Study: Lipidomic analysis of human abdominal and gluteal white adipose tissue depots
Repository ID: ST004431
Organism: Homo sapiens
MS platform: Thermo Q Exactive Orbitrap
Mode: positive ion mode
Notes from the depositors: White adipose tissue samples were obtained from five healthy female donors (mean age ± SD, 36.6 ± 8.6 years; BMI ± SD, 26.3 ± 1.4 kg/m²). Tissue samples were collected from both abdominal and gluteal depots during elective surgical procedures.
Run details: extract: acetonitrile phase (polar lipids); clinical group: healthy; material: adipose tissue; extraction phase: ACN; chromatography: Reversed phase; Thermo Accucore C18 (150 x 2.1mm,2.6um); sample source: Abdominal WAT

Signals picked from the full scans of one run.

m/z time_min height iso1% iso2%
334.1417 1.25 4.2e5 - -
334.2954 1.25 4.2e5 - -
281.2109 1.25 2.0e5 - -
356.2798 1.25 1.7e5 - -
286.3106 1.29 4.4e5 - -
407.3488 1.29 3.3e5 - -
251.2007 1.29 3.0e5 - -
324.2749 1.29 2.5e5 - -
358.3123 1.29 2.0e5 - -
315.2697 1.29 1.8e5 - -
302.2695 1.29 1.6e5 - -
270.3162 1.29 1.6e5 - -
345.2749 1.29 1.4e5 - -
860.5951 1.29 1.1e5 - -
346.8806 1.29 9.4e4 - -
868.5538 1.29 7.8e4 - -
330.3006 1.33 1.7e5 - -
370.2592 1.33 1.7e5 - -
341.2690 1.33 1.4e5 - -
299.2224 1.33 1.4e5 - -
350.8931 1.33 1.2e5 - -
322.2125 1.33 8.7e4 - -
790.5893 1.33 6.0e4 - -
253.1802 1.38 4.7e5 - -
297.2430 1.38 4.7e5 22 -
325.2012 1.38 4.4e5 - -
283.2274 1.38 3.2e5 18 -
372.1365 1.38 2.8e5 - -
328.2848 1.38 2.6e5 - -
469.3432 1.38 2.3e5 - -
294.8789 1.38 1.7e5 - -
305.2100 1.38 1.5e5 - -
323.2218 1.38 1.2e5 - -
492.2989 1.38 1.0e5 - -
344.3162 1.38 9.5e4 - -
432.2815 1.38 9.0e4 - -
282.9054 1.38 6.9e4 - -
376.3065 1.42 2.9e5 - -
360.3115 1.42 2.1e5 - -
303.2324 1.42 2.0e5 - -
382.3170 1.42 1.9e5 - -
332.2799 1.42 1.9e5 - -
366.3013 1.42 1.5e5 - -
356.2436 1.42 7.9e4 - -
307.2261 1.42 7.3e4 - -
278.2483 1.42 6.8e4 - -
335.2200 1.42 6.7e4 - -
296.2309 1.42 5.8e4 - -
408.8518 1.42 5.1e4 - -
309.2063 1.47 3.0e5 - -
277.2165 1.47 1.2e5 - -
318.2418 1.47 4.6e4 - -
337.2362 1.51 1.7e5 - -
253.1627 1.51 1.3e5 - -
309.2424 1.51 9.1e4 - -
414.8683 1.51 8.4e4 - -
274.2382 1.51 8.3e4 - -
257.1372 1.51 5.1e4 - -
291.1959 1.55 1.8e5 - -
270.2435 1.55 1.2e5 - -
339.2168 1.55 1.2e5 - -
286.2745 1.55 6.7e4 - -
486.8687 1.55 6.5e4 - -
384.2752 1.55 6.2e4 - -
289.2169 1.55 5.7e4 - -
400.3429 1.55 5.4e4 - -
311.1849 1.55 5.2e4 - -
328.2572 1.55 3.6e4 - -
312.2649 1.60 2.4e5 - -
342.3007 1.60 2.2e5 - -
351.2534 1.60 1.3e5 - -
319.2253 1.60 1.2e5 - -
304.2488 1.60 1.2e5 - -
460.3643 1.60 5.6e4 - -
265.2170 1.64 2.7e5 - -
293.1755 1.64 2.4e5 - -
362.8664 1.64 1.7e5 - -
294.2429 1.64 1.2e5 - -
418.8809 1.64 1.0e5 - -
390.3390 1.64 7.9e4 - -
358.1515 1.64 4.4e4 - -
546.4012 1.64 3.4e4 - -
345.3168 1.69 3.0e5 - -
616.1783 1.69 1.9e5 37 -
353.2693 1.69 1.5e5 - -
398.3274 1.69 1.3e5 - -
390.3218 1.69 1.1e5 - -
648.3872 1.69 1.1e5 - -
493.1234 1.69 4.8e4 - -
368.3164 1.69 4.5e4 - -
664.4644 1.73 2.5e5 - -
302.2706 1.73 2.2e5 - -
269.2483 1.73 1.9e5 - -
356.3166 1.73 1.2e5 - -
314.3059 1.73 8.7e4 - -
304.8959 1.73 8.4e4 - -
291.2319 1.73 6.4e4 - -
342.3737 1.73 4.7e4 - -
385.8737 1.73 3.7e4 - -
620.4385 1.78 3.0e5 - -
311.2584 1.78 1.4e5 - -
358.3324 1.78 1.2e5 - -
272.2955 1.78 1.2e5 - -
572.4376 1.78 9.3e4 - -
323.2585 1.78 5.9e4 - -
261.1120 1.78 4.3e4 - -
613.3473 1.82 4.9e5 - -
576.4120 1.82 4.3e5 - -
328.3216 1.82 3.4e5 - -
280.2642 1.82 1.6e5 - -
542.3256 1.82 1.6e5 - -
362.3272 1.82 1.5e5 - -
616.4641 1.82 7.1e4 - -
512.4170 1.87 5.4e5 25 -
314.3422 1.87 5.2e5 - -
532.3856 1.87 5.0e5 34 -
504.3212 1.87 4.9e5 - -
548.3475 1.87 4.6e5 - -
424.3642 1.87 4.2e5 24 -
592.3737 1.87 4.1e5 - -
460.2948 1.87 4.0e5 - -
336.3114 1.87 3.0e5 - -
556.4431 1.87 2.9e5 32 -
380.3379 1.87 2.6e5 - -
416.2685 1.87 2.5e5 - -
296.2591 1.87 1.9e5 - -
319.2848 1.87 1.7e5 - -
372.3115 1.87 1.3e5 - -
363.3109 1.87 1.3e5 - -
453.3462 1.87 1.3e5 - -
528.4113 1.87 9.9e4 - -
379.8567 1.87 6.1e4 - -
337.2743 1.87 5.8e4 - -
488.3594 1.91 5.1e5 26 -
420.3844 1.91 4.0e5 - -
535.0389 1.91 4.0e5 83 -
415.3903 1.91 2.2e5 - -
255.2324 1.91 1.8e5 - -
484.3854 1.91 1.2e5 - -
281.1742 1.91 1.2e5 - -
282.2797 1.91 7.6e4 - -
374.3273 1.91 7.2e4 - -
369.3007 1.91 6.7e4 - -
430.3901 1.91 6.1e4 - -
861.6002 1.91 4.6e4 - -
572.4892 1.91 3.6e4 - -
771.5277 1.95 4.9e5 - -
371.3273 1.95 3.4e5 - -
273.1854 1.95 3.3e5 - -
793.5408 1.95 2.3e5 - -
440.3595 1.95 1.4e5 - -
305.2477 1.95 6.6e4 - -
444.3330 2.00 4.9e5 - -
370.2959 2.00 2.0e5 - -
506.3568 2.00 1.8e5 - -
316.2853 2.00 1.4e5 - -
333.2409 2.00 5.4e4 - -
447.8448 2.00 5.2e4 - -
491.0126 2.04 4.6e5 83 -
400.3067 2.04 4.0e5 - -
396.3330 2.04 1.8e5 - -
386.3273 2.04 8.4e4 - -
385.8129 2.04 3.7e4 - -
507.1389 2.04 3.3e4 - -
356.2800 2.09 2.9e5 - -
414.1839 2.09 2.6e5 - -
316.3217 2.09 2.2e5 - -
498.4013 2.09 1.3e5 - -
468.3098 2.09 1.1e5 - -
352.3065 2.09 9.8e4 - -
404.8200 2.09 3.9e4 - -
408.8516 2.09 3.7e4 - -
308.2802 2.13 2.8e5 - -
454.3752 2.13 1.3e5 - -
766.5332 2.13 1.2e5 - -
370.3324 2.13 8.8e4 - -
311.8690 2.13 6.4e4 - -
505.8564 2.13 4.2e4 - -
305.2693 2.18 3.9e5 18 -
291.2536 2.18 3.4e5 19 -
722.5068 2.18 3.3e5 38 -
322.2959 2.18 2.7e5 - -
372.3481 2.18 1.4e5 - -
763.4586 2.18 1.3e5 - -
396.2754 2.18 1.2e5 - -
586.4532 2.18 6.4e4 - -
783.4073 2.22 3.0e5 - -
354.3374 2.22 2.2e5 - -
568.3416 2.22 1.2e5 - -
542.4272 2.22 9.3e4 - -
391.1080 2.22 4.7e4 - -
494.3256 2.26 3.8e5 25 -
366.3223 2.26 9.1e4 - -
349.2956 2.26 6.0e4 - -
427.2655 2.26 3.9e4 - -
852.5701 2.31 2.5e5 - -
358.2958 2.31 4.6e4 - -
385.8128 2.31 4.2e4 - -
261.2429 2.31 3.9e4 - -
808.5432 2.35 3.3e5 - -
767.4112 2.35 1.9e5 42 -
302.2696 2.35 1.8e5 - -
298.2747 2.35 9.7e4 - -
790.4870 2.35 9.6e4 - -
320.2570 2.35 4.9e4 - -
728.4501 2.40 3.1e5 - -
776.5747 2.40 2.9e5 - -
762.4552 2.40 2.5e5 - -
410.3486 2.40 1.5e5 - -
325.2741 2.40 7.2e4 - -
732.5484 2.44 5.0e5 33 -
424.3642 2.44 4.8e5 - -
764.5169 2.44 3.7e5 - -
287.2223 2.44 1.7e5 - -
554.4184 2.44 5.0e4 - -
608.3867 2.44 4.0e4 - -
281.2957 2.49 3.9e5 - -
720.4908 2.49 3.2e5 - -
282.2798 2.49 9.6e4 - -
400.3431 2.49 5.8e4 - -
323.2223 2.49 4.9e4 - -
441.3320 2.53 4.3e5 58 -
864.6272 2.53 2.3e5 - -
486.3802 2.53 1.4e5 - -
305.9126 2.53 1.3e5 - -
542.3232 2.53 1.3e5 - -
274.1545 2.53 1.0e5 - -
602.4283 2.53 7.3e4 - -
293.2481 2.53 6.8e4 - -
268.1995 2.53 3.6e4 - -
374.3635 2.57 3.5e5 - -
820.6011 2.57 3.3e5 54 -
419.3172 2.57 2.5e5 45 -
676.4644 2.57 2.2e5 - -
353.2684 2.57 1.9e5 - -
329.2803 2.57 1.7e5 - -
558.4028 2.57 1.1e5 47 -
339.2899 2.57 1.1e5 - -
536.3905 2.57 1.0e5 - -
271.1545 2.57 6.4e4 - -
580.9185 2.57 5.4e4 - -
776.5745 2.62 4.7e5 42 -
482.3254 2.62 4.6e5 - -
336.3114 2.62 3.7e5 19 -
319.2849 2.62 3.4e5 19 -
397.2957 2.62 2.9e5 - -
374.3443 2.62 2.3e5 - -
442.3534 2.62 1.8e5 - -
632.4376 2.62 1.4e5 - -
307.1907 2.62 9.1e4 - -
252.2175 2.62 5.0e4 - -
358.1513 2.62 4.6e4 - -
510.3912 2.62 4.2e4 - -
374.8399 2.62 3.5e4 - -
342.2640 2.62 3.3e4 - -
735.4205 2.66 4.4e5 - -
438.3224 2.66 3.0e5 - -
334.3114 2.66 1.6e5 - -
285.3351 2.66 1.2e5 - -
604.4434 2.66 5.5e4 - -
431.8588 2.66 4.7e4 - -
375.2513 2.71 3.5e5 - -
316.2853 2.71 2.6e5 - -
492.3649 2.71 1.5e5 52 -
384.3115 2.71 1.4e5 - -
514.3773 2.71 1.3e5 56 -
285.2429 2.71 9.0e4 - -
297.2066 2.71 8.1e4 - -
442.3352 2.71 7.4e4 - -
560.4171 2.71 7.3e4 - -
613.4270 2.71 5.9e4 - -
391.8300 2.71 5.9e4 - -
564.3603 2.71 5.1e4 - -
470.3516 2.75 1.7e5 69 -
588.4112 2.75 1.2e5 - -
327.2024 2.75 4.0e4 - -
443.4217 2.80 5.3e5 26 -
253.1803 2.80 2.6e5 - -
311.2951 2.80 1.4e5 - -
450.3220 2.80 1.0e5 - -
878.6428 2.80 9.4e4 - -
427.2464 2.80 7.3e4 - -
580.4168 2.80 7.2e4 - -
261.1117 2.80 4.5e4 - -
732.4443 2.84 2.6e5 40 -
448.3388 2.84 2.5e5 37 -
760.4753 2.84 2.4e5 - -
426.3250 2.84 2.4e5 42 -
546.3569 2.84 2.0e5 - -
834.6163 2.84 1.8e5 - -
737.3994 2.84 1.7e5 38 -
350.3062 2.84 9.3e4 - -
452.3382 2.84 5.2e4 - -
331.0027 2.84 4.4e4 - -
601.4726 2.89 5.1e5 - -
576.3789 2.89 2.3e5 - -
532.3525 2.89 2.1e5 - -
488.3262 2.89 2.0e5 - -
544.3844 2.89 1.8e5 - -
497.4252 2.89 1.1e5 - -
541.4515 2.89 9.5e4 - -
472.3643 2.89 8.3e4 - -
477.0975 2.89 7.0e4 - -
491.1130 2.89 6.8e4 - -
602.9317 2.89 5.3e4 - -
373.2959 2.89 4.9e4 - -
396.3683 2.89 4.4e4 - -
419.2475 2.89 4.0e4 - -
400.3430 2.93 4.2e5 - -
408.2306 2.93 4.1e5 - -
790.5898 2.93 3.8e5 46 -
804.5019 2.93 3.6e5 44 -
832.5333 2.93 1.4e5 - -
429.3196 2.93 1.0e5 - -
270.2796 2.93 9.8e4 - -
385.1546 2.93 7.6e4 - -
646.3815 2.93 5.5e4 - -
393.2681 2.93 4.7e4 - -
299.3507 2.93 4.4e4 - -
513.0956 2.93 4.2e4 - -
255.1959 2.93 3.8e4 - -
259.1696 2.97 3.7e5 - -
356.9102 2.97 1.9e5 - -
256.2639 2.97 1.4e5 - -
560.8729 2.97 6.7e4 - -
260.1579 2.97 6.6e4 - -
294.9395 2.97 6.2e4 - -
280.8908 2.97 5.8e4 - -
420.2964 2.97 5.1e4 - -
404.3379 2.97 4.9e4 - -
272.1862 2.97 4.9e4 - -
311.9296 2.97 4.6e4 - -
312.3266 3.02 2.1e5 - -
500.3575 3.02 1.8e5 - -
384.3478 3.02 1.1e5 - -
719.5040 3.06 3.5e5 81 -
426.3584 3.06 3.3e5 - -
399.3588 3.06 1.8e5 - -
352.8981 3.06 7.5e4 - -
535.9033 3.06 6.5e4 - -
437.8761 3.06 6.1e4 - -
509.8760 3.06 5.7e4 - -
507.1388 3.06 4.2e4 - -
269.1752 3.06 3.8e4 - -
697.4908 3.10 5.1e5 70 -
333.3004 3.10 4.7e5 18 -
428.3751 3.10 6.2e4 - -
291.1953 3.10 4.6e4 - -
375.8448 3.10 4.0e4 - -
328.3579 3.15 3.0e5 - -
372.3477 3.15 2.7e5 24 -
424.8977 3.15 2.0e5 - -
378.3584 3.15 1.3e5 - -
447.9050 3.15 9.1e4 - -
436.8714 3.15 8.8e4 - -
430.8545 3.15 8.3e4 - -
290.8670 3.15 8.1e4 - -
373.9004 3.15 7.2e4 - -
469.3627 3.15 6.1e4 - -
354.3370 3.15 6.1e4 - -
641.3974 3.15 5.7e4 - -
374.8398 3.15 5.2e4 - -
711.5061 3.15 4.8e4 - -
407.3373 3.19 2.4e5 - -
360.3629 3.19 8.9e4 - -
441.8880 3.19 8.6e4 - -
581.4006 3.19 7.3e4 - -
368.2203 3.19 6.9e4 - -
334.8763 3.19 5.5e4 - -
536.8927 3.19 5.2e4 - -
431.8590 3.19 5.1e4 - -
518.3230 3.24 3.9e5 26 -
371.1019 3.24 3.4e5 - -
749.4005 3.24 3.4e5 47 -
297.0829 3.24 2.9e5 - -
744.4448 3.24 2.7e5 47 -
411.1727 3.24 1.4e5 - -
601.4411 3.24 1.3e5 - -
299.1108 3.24 8.5e4 - -
477.3591 3.24 8.0e4 - -
456.2308 3.24 7.9e4 - -
772.4760 3.24 7.3e4 - -
379.9173 3.24 6.7e4 - -
359.3720 3.24 5.9e4 - -
315.2535 3.24 4.6e4 - -
566.8900 3.24 4.6e4 - -
289.2740 3.28 4.0e5 17 -
412.3064 3.28 2.8e5 - -
384.3111 3.28 1.3e5 - -
352.2466 3.28 1.3e5 - -
334.3319 3.28 1.2e5 - -
429.2619 3.28 8.1e4 - -
594.3783 3.28 7.0e4 - -
358.8546 3.28 6.4e4 - -
499.0795 3.28 4.9e4 - -
447.3481 3.28 4.8e4 - -
460.3645 3.28 4.7e4 - -
287.2222 3.28 4.6e4 - -
295.2122 3.28 4.3e4 - -
587.9271 3.33 3.7e5 - -
